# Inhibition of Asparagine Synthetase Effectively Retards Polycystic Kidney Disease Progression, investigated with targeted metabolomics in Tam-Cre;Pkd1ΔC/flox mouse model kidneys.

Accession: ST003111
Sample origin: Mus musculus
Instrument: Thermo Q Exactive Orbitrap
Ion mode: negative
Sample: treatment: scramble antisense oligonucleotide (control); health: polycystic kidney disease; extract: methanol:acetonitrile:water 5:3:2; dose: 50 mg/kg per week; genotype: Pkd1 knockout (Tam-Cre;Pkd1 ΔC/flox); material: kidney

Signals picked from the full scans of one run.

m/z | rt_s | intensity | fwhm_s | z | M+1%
282.065 | 37 | 8.1e5 | 2 | - | -
249.055 | 37 | 7.4e5 | 2 | - | -
173.057 | 37 | 7.2e5 | 1 | - | -
254.951 | 37 | 6.9e5 | 2 | - | -
306.076 | 37 | 1.3e8 | 1 | 1 | 11
89.024 | 37 | 7.5e7 | 1 | 1 | 0
202.079 | 37 | 3.2e6 | 16 | - | -
404.053 | 37 | 3.0e6 | 2 | 1 | 11
218.035 | 37 | 2.7e6 | 2 | 1 | 7
90.028 | 37 | 2.4e6 | 1 | - | -
187.072 | 37 | 2.2e6 | 1 | - | -
338.066 | 37 | 1.9e6 | 2 | - | -
304.061 | 37 | 1.4e6 | 1 | - | -
386.003 | 37 | 1.4e6 | 1 | - | -
388.001 | 37 | 1.1e6 | 1 | - | -
173.009 | 37 | 1.1e6 | 2 | - | -
272.089 | 37 | 1.0e6 | 1 | 1 | 15
654.124 | 37 | 8.9e5 | 1 | - | -
432.075 | 37 | 8.6e5 | 1 | - | -
237.989 | 37 | 7.1e5 | 2 | - | -
140.012 | 37 | 4.8e6 | 2 | - | -
664.118 | 37 | 2.9e6 | 1 | 1 | 29
613.160 | 37 | 2.6e6 | 1 | 1 | 23
489.143 | 37 | 1.9e6 | 2 | 1 | 21
335.079 | 37 | 1.8e6 | 1 | - | -
221.067 | 37 | 1.4e6 | 1 | - | -
189.040 | 37 | 1.2e6 | 1 | - | -
307.074 | 37 | 1.1e6 | 1 | - | -
75.009 | 37 | 8.0e5 | 3 | - | -
328.058 | 37 | 6.9e5 | 2 | - | -
254.982 | 37 | 2.8e6 | 1 | 1 | 6
103.040 | 37 | 2.3e6 | 1 | - | -
160.062 | 37 | 9.4e5 | 2 | - | -
288.120 | 37 | 8.5e5 | 2 | - | -
166.018 | 37 | 7.3e5 | 2 | - | -
168.043 | 38 | 3.7e6 | 2 | 1 | 5
167.021 | 38 | 3.0e6 | 1 | 1 | 5
145.963 | 38 | 2.4e6 | 2 | - | -
228.064 | 38 | 1.4e6 | 2 | 1 | 5
444.033 | 38 | 8.2e5 | 1 | - | -
320.092 | 39 | 1.3e6 | 1 | 1 | 11
561.112 | 39 | 1.1e6 | 1 | - | -
693.119 | 39 | 7.8e5 | 1 | 1 | 29
445.981 | 39 | 7.0e5 | 1 | - | -
346.056 | 39 | 3.8e7 | 1 | 1 | 10
179.056 | 39 | 1.6e7 | 2 | 1 | 7
214.049 | 39 | 1.5e7 | 2 | 1 | 5
239.077 | 39 | 1.4e7 | 2 | 1 | 9
471.070 | 39 | 7.0e6 | 1 | 1 | 13
225.062 | 39 | 6.7e6 | 2 | 1 | 8
215.033 | 39 | 5.0e6 | 2 | 1 | 6
603.159 | 39 | 2.6e6 | 1 | 1 | 22
292.072 | 39 | 1.5e6 | 1 | 1 | 11
431.091 | 39 | 1.3e6 | 1 | - | -
339.063 | 39 | 9.5e5 | 2 | - | -
83.025 | 39 | 8.5e5 | 4 | - | -
124.007 | 39 | 6.4e7 | 1 | 1 | 2
74.025 | 39 | 4.9e6 | 2 | 1 | 3
331.128 | 39 | 3.1e6 | 1 | 1 | 11
402.165 | 39 | 1.5e6 | 2 | 1 | 14
191.020 | 39 | 1.5e6 | 2 | - | -
254.088 | 39 | 1.4e6 | 2 | 1 | 8
471.151 | 39 | 1.4e6 | 1 | 1 | 14
728.173 | 39 | 1.2e6 | 1 | 1 | 25
165.019 | 39 | 1.0e6 | 1 | - | -
104.035 | 39 | 7.1e5 | 2 | - | -
124.007 | 39 | 6.9e7 | 2 | 1 | 2
316.117 | 39 | 3.0e7 | 2 | 1 | 10
381.110 | 39 | 2.8e7 | 2 | 1 | 12
302.101 | 39 | 1.6e7 | 2 | 1 | 10
242.080 | 39 | 1.4e7 | 2 | 1 | 8
249.022 | 39 | 6.3e6 | 2 | 1 | 5
145.062 | 39 | 5.3e6 | 2 | 1 | 5
506.125 | 39 | 3.5e6 | 2 | 1 | 11
638.213 | 39 | 3.0e6 | 2 | 1 | 21
631.140 | 39 | 2.0e6 | 2 | 1 | 14
763.228 | 39 | 1.9e6 | 1 | 1 | 19
573.219 | 39 | 1.5e6 | 2 | 1 | 25
559.204 | 39 | 1.2e6 | 2 | 1 | 15
345.143 | 39 | 9.7e5 | 1 | - | -
895.316 | 39 | 7.2e5 | 1 | - | -
662.102 | 40 | 9.5e6 | 1 | 1 | 25
787.117 | 40 | 2.3e6 | 1 | 1 | 27
540.054 | 40 | 1.7e6 | 1 | - | -
304.071 | 40 | 1.5e6 | 2 | 1 | 8
919.205 | 40 | 1.1e6 | 1 | 1 | 31
118.051 | 40 | 9.5e5 | 1 | - | -
181.072 | 40 | 2.2e6 | 1 | - | -
162.023 | 40 | 9.6e5 | 1 | - | -
161.046 | 40 | 7.4e5 | 2 | 1 | 6
88.040 | 40 | 3.9e6 | 2 | 1 | 3
145.963 | 40 | 2.4e6 | 6 | - | -
130.062 | 40 | 2.2e6 | 1 | - | -
387.165 | 40 | 1.8e6 | 1 | - | -
132.012 | 40 | 7.0e6 | 1 | 1 | 8
154.062 | 40 | 1.8e6 | 1 | - | -
157.037 | 41 | 2.0e6 | 1 | - | -
112.986 | 41 | 5.4e7 | 1 | 1 | 2
243.062 | 41 | 1.1e7 | 1 | 1 | 11
305.013 | 41 | 9.7e6 | 2 | - | -
68.996 | 41 | 9.6e6 | 1 | - | -
267.073 | 41 | 9.2e6 | 1 | 1 | 11
151.026 | 41 | 6.0e6 | 1 | - | -
130.087 | 41 | 5.8e6 | 1 | - | -
135.031 | 41 | 4.8e6 | 1 | - | -
180.067 | 41 | 3.4e6 | 1 | - | -
456.796 | 41 | 3.2e6 | 1 | - | -
116.072 | 41 | 3.1e6 | 1 | - | -
357.089 | 41 | 3.1e6 | 1 | - | -
458.794 | 41 | 3.1e6 | 1 | - | -
111.020 | 41 | 2.5e6 | 1 | - | -
178.067 | 41 | 2.3e6 | 1 | - | -
218.103 | 41 | 2.2e6 | 1 | - | -
99.009 | 41 | 2.0e6 | 1 | 1 | 4
172.098 | 41 | 2.0e6 | 1 | - | -
189.034 | 41 | 1.9e6 | 1 | - | -
187.098 | 41 | 1.9e6 | 1 | - | -
144.067 | 41 | 1.8e6 | 1 | - | -
188.093 | 41 | 1.7e6 | 1 | - | -
185.075 | 41 | 1.6e6 | 1 | - | -
378.886 | 41 | 1.4e6 | 1 | - | -
376.870 | 41 | 1.4e6 | 1 | - | -
239.115 | 41 | 1.3e6 | 1 | - | -
391.571 | 41 | 1.3e6 | 1 | - | -
383.114 | 41 | 1.3e6 | 1 | 1 | 13
259.130 | 41 | 1.3e6 | 1 | - | -
454.798 | 41 | 1.3e6 | 1 | - | -
320.092 | 41 | 1.2e6 | 2 | - | -
172.991 | 41 | 1.2e6 | 1 | - | -
160.062 | 41 | 1.1e6 | 1 | - | -
404.193 | 41 | 1.1e6 | 1 | - | -
460.792 | 41 | 1.0e6 | 1 | - | -
212.002 | 41 | 1.0e6 | 1 | - | -
199.997 | 41 | 1.0e6 | 1 | - | -
158.082 | 41 | 9.9e5 | 1 | - | -
121.030 | 41 | 9.9e5 | 1 | - | -
160.044 | 41 | 9.3e5 | 1 | - | -
201.113 | 41 | 9.2e5 | 1 | - | -
392.150 | 41 | 7.9e5 | 1 | - | -
148.044 | 41 | 7.8e5 | 1 | - | -
320.032 | 41 | 7.5e5 | 1 | - | -
228.081 | 41 | 7.1e5 | 1 | - | -
173.009 | 41 | 4.8e6 | 1 | 1 | 5
326.111 | 41 | 1.9e6 | 1 | 1 | 15
312.095 | 41 | 1.6e6 | 1 | - | -
129.019 | 41 | 1.5e6 | 1 | - | -
205.035 | 41 | 1.2e6 | 1 | - | -
289.068 | 41 | 1.1e6 | 1 | - | -
164.072 | 41 | 1.1e6 | 1 | 1 | 9
142.999 | 41 | 1.0e6 | 1 | - | -
198.075 | 41 | 9.4e5 | 1 | - | -
111.009 | 41 | 8.9e5 | 1 | - | -
134.047 | 41 | 7.9e5 | 1 | - | -
141.017 | 41 | 3.3e7 | 1 | - | -
212.090 | 41 | 1.2e6 | 1 | - | -
130.944 | 41 | 9.7e5 | 2 | - | -
223.020 | 42 | 6.6e6 | 1 | - | -
206.010 | 42 | 1.4e6 | 2 | - | -
100.934 | 42 | 9.3e5 | 2 | - | -
181.072 | 42 | 7.1e5 | 2 | - | -
127.001 | 42 | 1.6e7 | 1 | - | -
455.014 | 42 | 2.6e6 | 2 | 1 | 15
537.017 | 42 | 2.0e6 | 2 | 1 | 12
358.995 | 42 | 1.5e6 | 2 | 1 | 10
619.020 | 42 | 9.6e5 | 2 | 1 | 17
440.998 | 42 | 8.8e5 | 2 | 1 | 9
345.016 | 42 | 7.9e5 | 6 | - | -
523.001 | 42 | 7.1e5 | 2 | 1 | 11
127.001 | 42 | 1.6e7 | 2 | 1 | 3
387.026 | 42 | 7.2e6 | 3 | 1 | 11
291.007 | 42 | 5.6e6 | 5 | 1 | 8
373.010 | 42 | 4.6e6 | 3 | 1 | 10
469.029 | 42 | 3.6e6 | 3 | 1 | 14
551.032 | 42 | 1.8e6 | 2 | 1 | 17
276.992 | 42 | 1.4e6 | 3 | 1 | 7
633.035 | 42 | 1.1e6 | 2 | 1 | 16
305.023 | 43 | 1.2e7 | 5 | 1 | 9
142.975 | 43 | 1.4e6 | 1 | - | -
141.017 | 43 | 5.6e7 | 4 | 1 | 4
127.001 | 43 | 1.6e7 | 1 | 1 | 3
223.020 | 43 | 7.5e6 | 1 | 1 | 6
485.003 | 43 | 3.5e6 | 5 | 1 | 14
388.984 | 43 | 2.8e6 | 5 | - | -
209.004 | 43 | 2.5e6 | 6 | 1 | 5
567.006 | 43 | 2.1e6 | 5 | 1 | 19
470.988 | 43 | 2.1e6 | 5 | 1 | 12
552.991 | 43 | 1.6e6 | 3 | 1 | 14
649.009 | 43 | 1.2e6 | 2 | 1 | 18
634.994 | 43 | 8.9e5 | 3 | 1 | 16
650.968 | 43 | 7.6e5 | 5 | 1 | 18
141.017 | 46 | 5.6e7 | 2 | - | -
223.020 | 46 | 6.8e6 | 4 | - | -
320.997 | 46 | 5.9e6 | 5 | 1 | 10
403.000 | 46 | 5.6e6 | 5 | 1 | 12
418.974 | 46 | 3.0e6 | 5 | 1 | 10
500.977 | 46 | 2.4e6 | 5 | 1 | 14
306.981 | 46 | 2.2e6 | 5 | - | -
582.980 | 46 | 1.9e6 | 4 | 1 | 13
486.962 | 46 | 1.2e6 | 5 | 1 | 16
568.965 | 46 | 1.2e6 | 5 | 1 | 19
664.983 | 46 | 1.2e6 | 5 | - | -
360.990 | 46 | 1.0e6 | 4 | 1 | 10
263.012 | 46 | 7.8e5 | 6 | 1 | 10
322.955 | 46 | 7.3e5 | 5 | - | -
680.957 | 46 | 7.3e5 | 4 | 1 | 22
142.975 | 46 | 2.1e6 | 4 | - | -
336.971 | 46 | 1.9e6 | 4 | 1 | 11
238.994 | 46 | 1.7e6 | 5 | 1 | 7
404.958 | 46 | 1.4e6 | 5 | 1 | 10
99.006 | 46 | 1.3e6 | 3 | - | -
516.951 | 46 | 1.1e6 | 3 | 1 | 10
598.954 | 46 | 8.8e5 | 4 | 1 | 22
434.948 | 46 | 8.0e5 | 4 | 1 | 14
156.991 | 47 | 8.3e6 | 5 | 1 | 5
181.009 | 47 | 8.9e5 | 6 | - | -
145.963 | 47 | 2.2e6 | 6 | - | -
376.963 | 47 | 7.2e5 | 4 | - | -
116.929 | 50 | 1.0e6 | 2 | - | -
130.087 | 52 | 7.9e5 | 1 | 1 | 10
151.026 | 52 | 7.2e5 | 1 | 1 | 5
243.062 | 53 | 1.2e6 | 1 | 1 | 8
145.963 | 53 | 1.9e6 | 2 | - | -
83.025 | 53 | 7.9e5 | 5 | - | -
116.929 | 53 | 1.2e6 | 1 | - | -
83.025 | 54 | 8.7e5 | 2 | - | -
116.929 | 56 | 1.4e6 | 2 | - | -
145.963 | 57 | 2.0e6 | 5 | - | -
83.025 | 57 | 8.6e5 | 3 | - | -
116.929 | 57 | 1.4e6 | 5 | - | -
235.974 | 57 | 7.0e5 | 15 | - | -
83.025 | 61 | 8.9e5 | 2 | - | -
83.025 | 63 | 1.1e6 | 7 | 1 | 3
234.976 | 64 | 9.6e5 | 62 | - | -
235.974 | 64 | 7.8e5 | 5 | - | -
116.929 | 64 | 1.4e6 | 5 | - | -
145.963 | 66 | 1.9e6 | 5 | - | -
83.025 | 69 | 9.2e5 | 2 | - | -
145.963 | 71 | 2.0e6 | 4 | - | -
116.929 | 71 | 1.4e6 | 1 | - | -
83.025 | 72 | 1.0e6 | 5 | - | -
116.929 | 72 | 1.5e6 | 2 | - | -
145.963 | 74 | 2.0e6 | 4 | - | -
235.974 | 75 | 7.3e5 | 7 | - | -
145.963 | 76 | 2.0e6 | 4 | - | -
83.025 | 77 | 9.6e5 | 5 | - | -
83.025 | 78 | 8.6e5 | 2 | - | -
116.929 | 78 | 1.5e6 | 2 | - | -
83.025 | 79 | 9.0e5 | 2 | - | -
83.025 | 80 | 8.7e5 | 1 | - | -
116.929 | 81 | 1.3e6 | 1 | - | -
83.025 | 81 | 9.3e5 | 3 | - | -
116.929 | 81 | 1.4e6 | 5 | - | -
145.963 | 84 | 2.0e6 | 6 | - | -
145.963 | 86 | 1.9e6 | 3 | - | -
116.929 | 88 | 1.5e6 | 4 | - | -
83.025 | 88 | 8.4e5 | 2 | - | -
145.963 | 88 | 2.0e6 | 5 | - | -
116.929 | 88 | 1.4e6 | 2 | - | -
83.025 | 89 | 8.4e5 | 1 | - | -
83.025 | 91 | 8.5e5 | 4 | - | -
116.929 | 93 | 1.3e6 | 4 | - | -
145.963 | 93 | 2.0e6 | 6 | - | -
83.025 | 94 | 8.3e5 | 1 | - | -
83.025 | 95 | 8.3e5 | 6 | - | -
116.929 | 96 | 1.2e6 | 1 | - | -
145.963 | 100 | 1.9e6 | 3 | - | -
83.025 | 102 | 7.8e5 | 1 | - | -
83.025 | 104 | 1.0e6 | 8 | - | -
235.974 | 105 | 7.8e5 | 12 | 1 | 8
172.098 | 105 | 1.1e6 | 1 | 1 | 9
203.082 | 106 | 2.1e6 | 2 | 1 | 11
216.124 | 107 | 1.1e6 | 1 | - | -
185.075 | 107 | 1.6e6 | 2 | 2 | 14
192.083 | 108 | 1.2e6 | 2 | 2 | 21
221.082 | 108 | 9.9e5 | 1 | 1 | 14
356.103 | 108 | 7.8e5 | 1 | 1 | 13
342.088 | 108 | 7.7e5 | 1 | 1 | 11
321.044 | 108 | 2.5e6 | 1 | 1 | 16
199.090 | 108 | 7.5e5 | 2 | 2 | 18
244.155 | 108 | 7.5e5 | 1 | - | -
116.929 | 108 | 3.5e6 | 3 | - | -
514.284 | 108 | 1.3e6 | 2 | 1 | 27
241.072 | 108 | 1.2e6 | 1 | 2 | 32
171.103 | 108 | 8.6e5 | 4 | 1 | 12
248.080 | 109 | 8.3e6 | 1 | 2 | 25
497.167 | 109 | 9.3e5 | 1 | 1 | 25
255.088 | 109 | 1.1e6 | 1 | 2 | 21
502.838 | 110 | 2.8e6 | 1 | 1 | 11
488.822 | 110 | 2.1e6 | 1 | 1 | 10
500.840 | 110 | 9.6e5 | 1 | 1 | 13
480.791 | 110 | 8.9e5 | 1 | - | -
506.834 | 110 | 8.6e5 | 1 | 1 | 10
478.794 | 110 | 7.6e5 | 1 | - | -
486.824 | 110 | 7.5e5 | 1 | - | -
228.161 | 110 | 1.1e6 | 1 | 1 | 12
116.929 | 111 | 5.2e6 | 1 | - | -
145.963 | 111 | 2.2e6 | 8 | - | -
299.044 | 111 | 2.0e6 | 4 | 1 | 6
241.074 | 111 | 1.5e6 | 5 | 1 | 7
385.223 | 111 | 1.7e6 | 1 | 1 | 19
343.140 | 111 | 7.0e5 | 2 | 1 | 20
315.181 | 111 | 1.0e6 | 1 | 1 | 20
297.134 | 111 | 1.0e6 | 2 | 1 | 18
239.078 | 112 | 2.2e7 | 6 | 1 | 7
299.099 | 112 | 8.8e6 | 6 | 1 | 7
285.083 | 112 | 8.3e6 | 5 | 1 | 7
116.929 | 112 | 5.9e6 | 2 | - | -
240.077 | 112 | 2.1e6 | 5 | 1 | 11
275.054 | 112 | 1.9e6 | 5 | - | -
339.003 | 112 | 1.6e6 | 4 | - | -
447.134 | 112 | 8.8e5 | 1 | 1 | 17
300.098 | 112 | 7.3e5 | 5 | - | -
221.067 | 112 | 7.0e5 | 6 | - | -
286.083 | 112 | 6.9e5 | 5 | 1 | 18
277.051 | 112 | 7.7e5 | 5 | - | -
117.929 | 112 | 6.9e5 | 7 | - | -
141.017 | 112 | 1.1e6 | 13 | - | -
116.929 | 113 | 5.1e6 | 2 | - | -
243.160 | 114 | 1.1e6 | 1 | 1 | 15
242.176 | 114 | 1.1e7 | 2 | 1 | 14
564.331 | 114 | 1.7e6 | 2 | 1 | 32
578.346 | 114 | 3.2e6 | 2 | 1 | 30
134.895 | 114 | 1.0e6 | 2 | - | -
517.269 | 115 | 1.1e6 | 1 | 1 | 26
277.184 | 115 | 3.4e7 | 2 | 1 | 14
540.367 | 115 | 1.1e6 | 3 | 1 | 32
237.098 | 115 | 7.4e5 | 9 | - | -
165.041 | 115 | 7.0e5 | 2 | - | -
619.289 | 115 | 3.7e6 | 2 | 1 | 30
643.289 | 115 | 1.9e6 | 2 | 1 | 38
134.895 | 115 | 1.4e6 | 3 | - | -
244.138 | 115 | 1.0e6 | 3 | 1 | 12
265.148 | 116 | 5.3e7 | 1 | 1 | 12
297.153 | 116 | 1.4e7 | 1 | 1 | 18
207.106 | 116 | 2.1e6 | 6 | - | -
544.268 | 116 | 9.3e5 | 2 | 1 | 31
221.121 | 116 | 1.3e7 | 6 | 1 | 11
582.378 | 116 | 1.1e6 | 4 | 1 | 33
420.243 | 116 | 9.5e5 | 2 | 1 | 22
291.200 | 117 | 2.7e7 | 2 | 1 | 16
555.273 | 117 | 1.1e6 | 1 | 1 | 31
571.289 | 117 | 1.0e6 | 2 | 1 | 31
311.169 | 117 | 3.4e7 | 2 | 1 | 19
279.164 | 117 | 1.2e6 | 1 | 1 | 14
507.273 | 117 | 8.0e5 | 2 | 1 | 25
151.040 | 117 | 7.7e5 | 1 | 1 | 12
309.174 | 117 | 5.5e6 | 1 | 1 | 14
207.106 | 117 | 1.9e6 | 5 | - | -
446.258 | 118 | 1.1e6 | 2 | 1 | 27
222.121 | 118 | 7.7e5 | 11 | - | -
305.216 | 118 | 1.4e7 | 2 | 1 | 18
601.323 | 118 | 6.9e5 | 1 | 1 | 34
353.200 | 118 | 3.4e6 | 1 | 1 | 17
325.184 | 118 | 3.1e7 | 1 | 1 | 20
116.929 | 118 | 3.5e6 | 3 | - | -
221.121 | 119 | 1.2e7 | 5 | - | -
293.179 | 119 | 9.4e6 | 1 | 1 | 15
421.227 | 119 | 1.9e6 | 1 | 1 | 18
397.227 | 119 | 1.8e6 | 1 | 1 | 19
150.002 | 119 | 9.4e5 | 2 | - | -
441.253 | 119 | 8.2e5 | 1 | 1 | 28
554.346 | 120 | 3.9e6 | 2 | 1 | 27
319.231 | 120 | 3.6e6 | 2 | 1 | 18
540.331 | 120 | 1.8e6 | 2 | 1 | 27
213.150 | 120 | 1.1e6 | 3 | 1 | 17
339.200 | 120 | 1.6e7 | 2 | 1 | 21
599.320 | 120 | 5.9e6 | 1 | 1 | 28
461.249 | 120 | 2.3e6 | 2 | 2 | 52
337.206 | 120 | 2.2e6 | 1 | 1 | 16
307.195 | 120 | 7.3e5 | 1 | 1 | 13
816.576 | 121 | 2.9e6 | 19 | 1 | 48
524.299 | 121 | 2.2e6 | 1 | 1 | 27
844.607 | 121 | 1.6e6 | 15 | 1 | 45
473.283 | 121 | 1.5e6 | 1 | 1 | 31
293.176 | 121 | 1.3e6 | 2 | - | -
381.232 | 121 | 1.2e6 | 1 | 1 | 20
462.257 | 121 | 8.3e5 | 2 | 2 | 44
343.213 | 121 | 8.8e5 | 2 | 1 | 20
116.929 | 122 | 3.9e6 | 5 | - | -
134.895 | 122 | 1.8e6 | 2 | - | -
802.560 | 122 | 1.3e6 | 15 | - | -
402.232 | 122 | 1.3e6 | 1 | 1 | 21
321.211 | 122 | 9.6e5 | 1 | - | -
475.265 | 122 | 9.5e5 | 1 | 2 | 44
425.258 | 122 | 8.7e5 | 1 | 1 | 19
270.208 | 122 | 7.6e5 | 1 | - | -
830.592 | 122 | 8.0e5 | 12 | 1 | 55
309.171 | 122 | 7.5e5 | 2 | 1 | 18
428.248 | 122 | 9.5e5 | 2 | 1 | 26
145.963 | 123 | 2.3e6 | 5 | - | -
406.242 | 123 | 1.7e6 | 1 | 1 | 23
405.228 | 123 | 1.0e6 | 1 | 1 | 22
580.362 | 123 | 1.1e6 | 2 | 1 | 26
382.242 | 123 | 9.2e5 | 1 | 1 | 24
401.302 | 123 | 8.5e5 | 2 | 1 | 24
179.071 | 124 | 1.1e6 | 1 | 1 | 19
554.346 | 124 | 3.1e7 | 2 | 1 | 28
540.331 | 124 | 9.8e6 | 2 | 1 | 28
179.071 | 124 | 1.9e6 | 1 | 1 | 11
366.221 | 124 | 1.0e6 | 3 | - | -
